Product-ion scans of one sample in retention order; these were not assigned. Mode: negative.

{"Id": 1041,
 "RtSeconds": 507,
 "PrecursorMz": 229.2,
 "peaks": {"229.2": 100}}

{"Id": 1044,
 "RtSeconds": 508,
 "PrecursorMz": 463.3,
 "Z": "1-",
 "peaks": {"463.3": 100, "463.3": 2, "407.3": 3, "303.2": 6, "126.9": 3}}

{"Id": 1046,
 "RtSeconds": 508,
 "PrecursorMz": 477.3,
 "peaks": {"477.4": 3, "477.3": 100}}

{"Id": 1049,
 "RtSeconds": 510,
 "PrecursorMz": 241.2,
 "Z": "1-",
 "peaks": {"241.2": 2, "241.2": 100, "223.2": 3}}

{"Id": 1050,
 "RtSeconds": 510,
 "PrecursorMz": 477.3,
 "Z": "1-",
 "peaks": {"477.4": 1, "477.3": 100}}

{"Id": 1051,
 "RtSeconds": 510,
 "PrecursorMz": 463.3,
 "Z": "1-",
 "peaks": {"463.3": 100, "126.9": 15}}

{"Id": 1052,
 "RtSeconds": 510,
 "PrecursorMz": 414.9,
 "peaks": {"414.9": 66, "414.9": 32, "253.2": 60, "126.9": 100}}

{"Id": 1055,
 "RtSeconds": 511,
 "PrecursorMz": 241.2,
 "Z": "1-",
 "peaks": {"241.2": 2, "241.2": 100, "240.9": 2}}

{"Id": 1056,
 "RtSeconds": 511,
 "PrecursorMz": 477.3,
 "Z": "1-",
 "peaks": {"477.3": 100, "475.4": 1, "455.2": 1, "432.5": 1, "277.2": 1}}

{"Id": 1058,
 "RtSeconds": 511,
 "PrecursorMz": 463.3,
 "peaks": {"463.3": 100, "461.3": 8, "303.2": 8, "126.9": 26}}

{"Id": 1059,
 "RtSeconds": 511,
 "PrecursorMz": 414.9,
 "peaks": {"414.9": 100, "126.9": 58}}

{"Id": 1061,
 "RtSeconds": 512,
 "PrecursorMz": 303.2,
 "peaks": {"303.2": 100, "289.2": 9, "285.2": 7, "260.2": 8, "242.2": 22, "231.2": 15, "219.1": 11, "205.2": 10, "177.2": 12, "126.7": 6}}

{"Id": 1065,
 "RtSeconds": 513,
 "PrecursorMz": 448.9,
 "peaks": {"448.9": 70, "126.9": 100}}

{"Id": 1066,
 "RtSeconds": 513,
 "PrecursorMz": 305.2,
 "peaks": {"305.2": 83, "289.2": 89, "219.1": 100}}

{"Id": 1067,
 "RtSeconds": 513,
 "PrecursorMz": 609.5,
 "peaks": {"280.2": 18, "279.2": 100, "126.9": 5}}

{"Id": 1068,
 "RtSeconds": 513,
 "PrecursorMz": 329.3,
 "peaks": {"329.3": 100, "314.3": 6, "313.3": 15, "196.0": 8}}

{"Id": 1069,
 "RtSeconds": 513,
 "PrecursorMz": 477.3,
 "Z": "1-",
 "peaks": {"477.3": 100, "477.3": 7}}

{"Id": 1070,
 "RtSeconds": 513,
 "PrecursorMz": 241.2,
 "peaks": {"241.2": 100, "207.0": 4}}

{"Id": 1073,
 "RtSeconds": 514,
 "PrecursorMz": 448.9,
 "peaks": {"448.9": 40, "363.2": 6, "126.9": 100}}

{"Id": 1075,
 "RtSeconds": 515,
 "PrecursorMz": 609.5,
 "peaks": {"280.2": 13, "279.2": 100, "126.9": 4}}

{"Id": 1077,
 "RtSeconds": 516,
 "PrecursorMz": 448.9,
 "peaks": {"448.9": 89, "363.2": 11, "243.1": 9, "126.9": 100}}

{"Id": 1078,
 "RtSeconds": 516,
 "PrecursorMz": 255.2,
 "peaks": {"255.2": 79, "255.2": 51, "254.2": 100}}

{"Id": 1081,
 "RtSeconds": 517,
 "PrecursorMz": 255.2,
 "peaks": {"255.2": 100, "255.2": 24, "254.2": 88}}

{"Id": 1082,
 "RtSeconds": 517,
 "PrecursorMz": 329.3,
 "peaks": {"329.3": 100, "329.2": 5, "313.3": 11, "311.3": 6, "311.3": 7}}

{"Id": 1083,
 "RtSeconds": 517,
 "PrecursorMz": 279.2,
 "peaks": {"279.2": 100, "261.2": 3, "240.2": 1, "211.0": 1}}

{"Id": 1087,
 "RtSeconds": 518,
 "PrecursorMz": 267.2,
 "peaks": {"267.2": 100, "267.2": 43}}

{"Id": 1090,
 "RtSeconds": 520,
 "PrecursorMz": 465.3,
 "peaks": {"465.3": 100, "407.3": 47, "405.3": 3, "404.4": 3, "389.3": 11, "254.7": 3, "126.9": 6}}

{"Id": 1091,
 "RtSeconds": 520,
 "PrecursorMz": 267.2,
 "peaks": {"267.2": 100}}

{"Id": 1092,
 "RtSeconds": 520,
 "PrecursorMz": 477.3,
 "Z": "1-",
 "peaks": {"477.4": 3, "477.3": 100}}

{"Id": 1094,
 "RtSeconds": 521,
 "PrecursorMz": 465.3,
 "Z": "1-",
 "peaks": {"465.3": 1, "465.3": 100, "407.3": 9, "406.3": 1, "389.3": 6}}

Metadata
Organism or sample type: Asparagopsis taxiformis
Acquired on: Bruker timsTOF
Sample: time: Winter; material: gametophyte thalli; sampling year: 2023; fractiontype: H'; sample source: sample; chromatography: Reversed phase; Phenomenex Kinetex C18 (50 x 2.1mm,1.7um)
Dataset: Seasonal Signatures in Asparagopsis taxiformis (Rhodophyta) Holobiont: Linking Epiphytic Microbial Communities, Metabolite Profiles, and Bioactivity
